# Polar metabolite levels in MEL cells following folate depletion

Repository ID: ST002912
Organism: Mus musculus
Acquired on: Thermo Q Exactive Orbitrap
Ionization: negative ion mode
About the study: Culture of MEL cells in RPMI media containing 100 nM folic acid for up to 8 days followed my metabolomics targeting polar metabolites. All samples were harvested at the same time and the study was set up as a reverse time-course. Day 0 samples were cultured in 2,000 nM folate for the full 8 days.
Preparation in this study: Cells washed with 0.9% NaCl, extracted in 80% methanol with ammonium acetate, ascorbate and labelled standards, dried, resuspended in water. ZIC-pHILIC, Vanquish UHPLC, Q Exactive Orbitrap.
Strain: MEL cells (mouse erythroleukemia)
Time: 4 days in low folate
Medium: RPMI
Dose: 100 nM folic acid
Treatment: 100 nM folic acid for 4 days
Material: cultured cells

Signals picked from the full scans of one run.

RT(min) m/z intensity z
8.05 154.015 4.1e4 -
8.05 112.936 4.0e4 -
8.05 239.130 3.3e4 -
8.05 168.955 3.2e4 -
8.05 88.012 3.1e4 -
8.09 262.094 1.4e5 -
8.09 125.900 9.6e4 -
8.09 250.094 9.5e4 -
8.09 87.020 6.2e4 -
8.09 107.934 5.0e4 -
8.09 175.062 4.8e4 -
8.09 405.060 4.7e4 -
8.09 147.067 3.8e4 -
8.09 226.182 3.5e4 -
8.09 267.234 3.3e4 -
8.09 349.032 3.1e4 -
8.13 134.047 5.9e4 -
8.13 121.041 5.0e4 -
8.13 86.025 3.9e4 -
8.13 204.914 3.9e4 -
8.13 155.072 3.5e4 -
8.13 147.036 3.3e4 -
8.17 111.020 5.1e5 -
8.17 94.978 5.2e4 -
8.17 174.955 5.2e4 -
8.17 160.026 4.2e4 -
8.17 221.083 3.8e4 -
8.17 321.014 3.4e4 -
8.17 146.025 3.1e4 -
8.21 127.999 2.1e5 -
8.21 164.039 1.5e5 -
8.21 171.078 1.0e5 -
8.21 91.022 6.6e4 -
8.21 166.958 5.2e4 -
8.21 128.982 5.1e4 -
8.21 173.046 4.2e4 -
8.21 127.015 3.6e4 -
8.21 386.036 2.9e4 -
8.24 103.999 2.9e5 -
8.24 173.082 8.1e4 -
8.24 143.035 7.1e4 -
8.24 125.901 6.7e4 -
8.24 100.988 5.7e4 -
8.24 250.987 5.6e4 -
8.24 170.053 5.6e4 -
8.24 290.089 4.7e4 -
8.24 309.035 4.4e4 -
8.24 343.030 3.9e4 -
8.24 352.071 3.2e4 -
8.24 242.115 3.2e4 -
8.24 213.187 3.1e4 -
8.24 340.204 2.8e4 -
8.28 218.031 4.5e5 -
8.28 90.972 3.6e5 -
8.28 96.978 2.8e5 -
8.28 243.028 1.5e5 -
8.28 243.063 1.3e5 -
8.28 160.950 1.3e5 -
8.28 380.049 8.0e4 -
8.28 154.948 7.6e4 -
8.28 387.020 7.0e4 -
8.28 120.973 6.4e4 -
8.28 157.051 4.9e4 -
8.28 194.906 4.6e4 -
8.28 184.968 4.1e4 -
8.28 125.036 3.8e4 -
8.28 137.987 3.5e4 -
8.28 113.036 3.5e4 -
8.28 199.062 3.5e4 -
8.28 129.059 3.3e4 -
8.28 185.119 2.8e4 -
8.32 277.105 2.1e5 -
8.32 94.993 1.1e5 -
8.32 325.042 1.1e5 -
8.32 170.994 1.0e5 -
8.32 366.041 1.0e5 -
8.32 245.115 7.5e4 -
8.32 363.022 7.2e4 -
8.32 353.038 5.5e4 -
8.32 74.994 3.5e4 -
8.32 296.027 3.2e4 -
8.32 169.087 3.2e4 -
8.32 279.234 3.1e4 -
8.32 396.044 2.5e4 -
8.36 305.046 5.0e5 -
8.36 76.970 3.8e5 -
8.36 133.015 3.2e5 -
8.36 378.099 2.3e5 -
8.36 204.999 1.7e5 -
8.36 195.051 1.7e5 -
8.36 188.546 1.3e5 -
8.36 172.971 9.6e4 -
8.36 204.016 9.0e4 -
8.36 131.035 8.2e4 -
8.36 398.059 7.8e4 -
8.36 449.070 7.2e4 -
8.36 244.999 6.3e4 -
8.36 94.978 5.9e4 -
8.36 389.054 5.7e4 -
8.36 164.981 5.1e4 -
